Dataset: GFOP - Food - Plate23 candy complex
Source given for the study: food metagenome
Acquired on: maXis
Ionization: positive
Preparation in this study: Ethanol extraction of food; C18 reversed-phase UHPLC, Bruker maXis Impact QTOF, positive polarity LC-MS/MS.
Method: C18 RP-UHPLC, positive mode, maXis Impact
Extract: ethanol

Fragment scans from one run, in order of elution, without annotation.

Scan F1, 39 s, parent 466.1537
- over 25%: 181.0714	273.0516	417.0948	466.1529
- 5 to 25%: 138.0668	182.0739	237.0331	255.0413	287.1062	289.1230	292.0921	403.1065	421.1131
- up to 5%: 283.0908

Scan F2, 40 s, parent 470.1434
- over 25%: 181.0721	273.0514	417.0945
- 5 to 25%: 138.0657	182.0748	255.0398	399.0847	403.1063	405.1022	418.0966	421.1148	423.1114	435.1056
- up to 5%: 237.0288

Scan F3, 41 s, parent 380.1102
- over 25%: 181.0719	203.0539	273.0503
- 5 to 25%: 138.0654	182.0737	221.0642	237.0295	255.0396	274.0518
- up to 5%: 137.0804	374.0873

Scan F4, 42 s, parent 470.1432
- over 25%: 181.0719	273.0503	417.0948
- 5 to 25%: 138.0651	182.0738	237.0290	255.0405	399.0829	403.1066	405.1006	418.0974	421.1172	423.1103
- up to 5%: 274.0534	435.1068

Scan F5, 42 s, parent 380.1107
- over 25%: 181.0720	203.0539	273.0494
- 5 to 25%: 138.0659	182.0727	221.0642	237.0293	255.0395	274.0539
- up to 5%: 204.0566	219.0165

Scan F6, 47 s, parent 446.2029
- over 25%: 266.1373
- 5 to 25%: 105.0706	134.0971	248.1294	267.1442	428.1859
- up to 5%: 188.1085

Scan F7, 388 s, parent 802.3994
- over 25%: 337.2733	556.3044	557.3066
- 5 to 25%: 122.0596	140.0685	152.0695	170.0802	188.0911	220.0370	294.0747	338.2769	339.2812	478.2948	538.2916	558.3079	586.3150	587.3198	604.3240	605.3288	766.3740	802.3995
- up to 5%: 539.2897

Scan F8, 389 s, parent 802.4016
- over 25%: 337.2749	556.3057	557.3085
- 5 to 25%: 122.0594	140.0690	152.0721	188.0931	220.0380	294.0747	338.2791	339.2768	538.2909	539.2984	558.3127	586.3137	587.3189	604.3222	802.4039
- up to 5%: 170.0809	368.1638	478.2943	568.2968

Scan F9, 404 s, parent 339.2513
- over 25%: 339.2508
- 5 to 25%: 247.0867	337.2367

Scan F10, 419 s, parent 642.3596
- over 25%: 188.0924	339.2899	340.2924	558.3206
- 5 to 25%: 122.0589	140.0698	152.0699	170.0819	189.0953	206.1031	220.0386	294.0734	540.3094	541.3140	559.3231	606.3416
- up to 5%: 341.2962	588.3351	607.3483

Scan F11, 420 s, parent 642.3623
- over 25%: 188.0912	339.2898	340.2915	558.3182
- 5 to 25%: 122.0581	140.0715	152.0703	170.0819	206.1030	220.0343	294.0748	540.3110	559.3237
- up to 5%: 189.0959	339.2183	541.3140	560.3214	588.3353	606.3455	607.3483	642.3561

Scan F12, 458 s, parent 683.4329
- over 25%: 683.4355

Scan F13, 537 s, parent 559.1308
- over 25%: 559.1320
- 5 to 25%: 223.0651	225.0493	287.0091	301.0597	355.0727	357.0669
- up to 5%: 224.0643	226.0374	226.0630	227.0388	268.9906	285.0110	286.0085	299.0609	300.0604	356.0677	358.0663	361.0287	373.1029

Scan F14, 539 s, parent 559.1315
- over 25%: 559.1313
- 5 to 25%: 224.0715	225.0421	225.0622	227.0347	299.0662	301.0583	356.0783
- up to 5%: 284.9918	357.0670	440.3148

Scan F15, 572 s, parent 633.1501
- over 25%: 633.1512
- 5 to 25%: 223.0645	224.0611	225.0579	285.0112	287.0073	299.0607	300.0648	301.0595	355.0699	356.0717	357.0688	358.0709	361.0249
- up to 5%: 73.0462	226.0477	286.0122	302.0598	360.0308	371.1009	373.1028	431.0858

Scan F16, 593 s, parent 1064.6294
- over 25%: 599.5039	600.5070
- 5 to 25%: 220.0371	250.0446	466.1308	601.5127	603.5356	818.5353	819.5359	1064.6172
- up to 5%: 152.0717	263.2346	268.0586	430.1140	448.1218	604.5410	820.5407	848.5477	849.5441	1028.5997	1029.6139

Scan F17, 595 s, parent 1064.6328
- over 25%: 599.5038	600.5071
- 5 to 25%: 152.0685	220.0367	250.0482	448.1225	466.1328	601.5101	603.5320	604.5338	818.5366	819.5356	1064.6298
- up to 5%: 263.2381	430.1100	822.5718	848.5534	1028.6138

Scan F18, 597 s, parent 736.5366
- over 25%: 736.5327
- 5 to 25%: 184.0735	599.5033	601.5192
- up to 5%: 120.9659	164.0094	306.2834	575.5084	597.4996	598.4804	695.4604	733.5612

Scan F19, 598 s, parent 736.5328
- over 25%: 736.5336
- up to 5%: 109.1018	120.9678	164.0095	184.0738	306.2840	575.5053	597.4944	599.5013	601.5200	695.4661	734.5691

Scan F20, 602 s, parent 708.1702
- over 25%: 708.1694
- 5 to 25%: 184.0733	223.0649	224.0650	301.0579	355.0696	356.0747	357.0683	358.0677	361.0279	362.0281
- up to 5%: 225.0449	285.0069	287.0119	299.0643	300.0608	302.0597	359.0329	360.0320	373.0964	374.0972	431.0870

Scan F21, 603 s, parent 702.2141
- over 25%: 184.0738	223.0624	285.0101	299.0627	355.0695	356.0710	359.0299
- 5 to 25%: 149.0453	167.0548	224.0653	225.0413	281.0514	297.0795	301.0592	357.0686	360.0291	361.0293	371.1008	372.1091	429.0880	430.0898	601.5114

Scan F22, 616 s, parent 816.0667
- over 25%: 816.0626
- 5 to 25%: 184.0748
- up to 5%: 157.1037	264.2655	273.1879	377.1402	505.3374	506.3331	563.3797	621.4171	687.6302	688.6534	814.5470

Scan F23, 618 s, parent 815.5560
- over 25%: 815.5590
- 5 to 25%: 184.0748	687.6360
- up to 5%: 186.1250	447.2903	505.3389	563.3712	737.4997

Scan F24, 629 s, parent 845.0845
- over 25%: 845.0839
- 5 to 25%: 184.0738	447.2973
- up to 5%: 117.0900	389.2519	505.3345	563.3678	621.4193	679.4677	795.5450	843.5555

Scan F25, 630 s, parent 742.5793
- over 25%: 149.0438	167.0560	225.0421	262.2529	299.0604	359.0276	415.0334
- 5 to 25%: 184.0744	239.0958	263.2575	281.0505	285.0099	300.0638	301.0571	341.0208	344.9752	355.0678	360.0280	361.0293	429.0900	544.5118	601.5187

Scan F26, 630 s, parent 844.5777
- over 25%: 844.5825
- up to 5%: 175.1311	331.2146	389.2521	505.3255	563.3606	621.4161	679.4606	737.5093

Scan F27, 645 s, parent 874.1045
- over 25%: 575.5010	576.5109	874.1047
- 5 to 25%: 239.2379	794.5472
- up to 5%: 186.1320

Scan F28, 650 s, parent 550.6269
- over 25%: 550.6295
- up to 5%: 547.3553

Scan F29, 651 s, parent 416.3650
- over 25%: 151.0749
- 5 to 25%: 150.0653	152.0828	191.1052	416.3648

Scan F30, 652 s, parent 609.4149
- over 25%: 609.4121
- 5 to 25%: 236.2374	438.2899	607.3716

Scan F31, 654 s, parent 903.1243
- over 25%: 601.5196	903.1251
- 5 to 25%: 326.0581	602.5216
- up to 5%: 117.0913	186.1259	206.1024	265.2528	290.0425	447.2812	448.2961	505.3289	563.3657	622.4335	679.4608	737.5090	738.5005	820.5516	900.5540

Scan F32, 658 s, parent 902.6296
- over 25%: 601.5197	902.6199
- 5 to 25%: 290.0413	326.0634	602.5236
- up to 5%: 117.0907	737.4987	900.5573

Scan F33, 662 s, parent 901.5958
- over 25%: 901.5966
- 5 to 25%: 326.0525	601.5213	602.5237
- up to 5%: 87.0434	265.2531	308.0497	533.3258	707.4381	765.4956

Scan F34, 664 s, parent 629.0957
- over 25%: 629.0959
- up to 5%: 380.2536	627.5244

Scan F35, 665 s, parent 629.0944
- over 25%: 629.0942
- up to 5%: 157.1230	313.1990	371.2425	447.2966	467.8052

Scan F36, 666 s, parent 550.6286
- over 25%: 550.6295

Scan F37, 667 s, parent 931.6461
- over 25%: 931.6452
- 5 to 25%: 577.5234
- up to 5%: 117.0887	579.5187	605.5632	621.4204	679.4555	737.5060	796.5354	853.5577

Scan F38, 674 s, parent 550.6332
- over 25%: 550.6301
- up to 5%: 298.3460

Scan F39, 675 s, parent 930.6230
- over 25%: 930.6170
- 5 to 25%: 577.5215	579.5370	605.5522	707.4621
- up to 5%: 326.0570	649.4149

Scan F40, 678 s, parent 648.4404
- over 25%: 648.4429
- 5 to 25%: 447.2839	496.3303	645.5433	646.5504
- up to 5%: 389.2521	496.8250	505.3439	645.5029

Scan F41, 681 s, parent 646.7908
- over 25%: 371.2477	389.2551	409.2632	447.2915	467.3088	496.3314	525.3503	563.3613

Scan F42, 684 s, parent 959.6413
- over 25%: 959.6398
- 5 to 25%: 765.4957
- up to 5%: 87.0483	99.0798	533.3303	605.5591	649.4138	823.5281	957.1301

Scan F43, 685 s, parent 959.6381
- over 25%: 959.6364
- 5 to 25%: 87.0434	475.2874
- up to 5%: 117.0896	177.1149	200.1236	533.3240	604.5429	605.5523	649.4172	707.4468	823.5254	881.5859	939.6209

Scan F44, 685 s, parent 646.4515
- over 25%: 467.3072	632.4348	643.5488

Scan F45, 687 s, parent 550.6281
- over 25%: 550.6295

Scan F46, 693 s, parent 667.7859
- over 25%: 667.7895
- 5 to 25%: 496.3266
- up to 5%: 311.2975	447.2912	554.3700	651.7637

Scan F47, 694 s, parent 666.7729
- over 25%: 666.7713
- 5 to 25%: 447.2983	525.3464	563.3680	621.4222	651.4348

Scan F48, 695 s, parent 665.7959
- over 25%: 380.2467	417.2463	438.2863	467.3151	505.3337	621.4198	651.4265	651.7605	652.1063

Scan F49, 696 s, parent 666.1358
- over 25%: 438.2870	438.7849	447.2903	481.3099	651.7677	663.4858

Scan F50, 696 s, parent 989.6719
- over 25%: 989.6789
- up to 5%: 261.1740	389.2515	417.2423	679.4505	707.4611	795.5522	986.1882	986.6684

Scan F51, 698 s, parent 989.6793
- over 25%: 989.6780
- up to 5%: 765.4996

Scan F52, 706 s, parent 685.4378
- over 25%: 685.4361
- up to 5%: 685.2883

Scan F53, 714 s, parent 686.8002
- over 25%: 686.8011
- up to 5%: 313.2018	409.2724	438.2856	447.3012	496.3291	563.3789	621.4117	679.4631

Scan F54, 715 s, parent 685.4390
- over 25%: 685.4376
- 5 to 25%: 409.2731
- up to 5%: 505.3367	525.3528	525.8589	671.1194	679.4576	683.4377

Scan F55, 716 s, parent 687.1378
- over 25%: 685.4380	687.1382
- up to 5%: 331.2103	371.2394	380.2415	389.2526	438.2877	447.2889	467.3002	467.8266	505.3426	525.3453	616.4857	679.4553

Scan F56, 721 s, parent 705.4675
- over 25%: 495.2721	551.3293	705.4677
- 5 to 25%: 87.0440	439.2044	475.2876	496.2764	552.3311	607.3878	641.5115	649.4116	663.4601	687.4651	690.1281	690.4634	690.7968	703.5335

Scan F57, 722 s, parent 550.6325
- over 25%: 550.6287
- up to 5%: 298.3495

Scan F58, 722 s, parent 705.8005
- over 25%: 705.7993
- 5 to 25%: 394.2450	551.3390	607.3975	608.3974	663.4486	690.1307
- up to 5%: 184.0708	394.7456	495.2547	533.3248	552.3392	690.4839

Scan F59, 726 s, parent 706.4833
- over 25%: 706.4834
- 5 to 25%: 551.3240	607.3969	641.5170	663.4594	690.4676	700.5687
- up to 5%: 447.2910	495.2825	690.1320

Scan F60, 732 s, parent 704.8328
- over 25%: 380.2491	409.2617	495.2692	525.3451	551.3292

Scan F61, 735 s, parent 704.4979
- over 25%: 351.2256	389.2520	409.2628	437.2825	438.2862	438.7856	447.2968	467.3103	467.8141	495.2695	496.2762	496.3247	496.8296	525.3442	525.8574	551.3257	563.3792	583.3923	621.4265	679.4622	680.4691	701.4388

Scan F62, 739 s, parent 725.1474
- over 25%: 685.4354	725.1469
- 5 to 25%: 686.4403	706.1432
- up to 5%: 710.1539

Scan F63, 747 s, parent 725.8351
- over 25%: 725.8301
- 5 to 25%: 661.5350	685.4388	686.4369	687.4432	723.5681
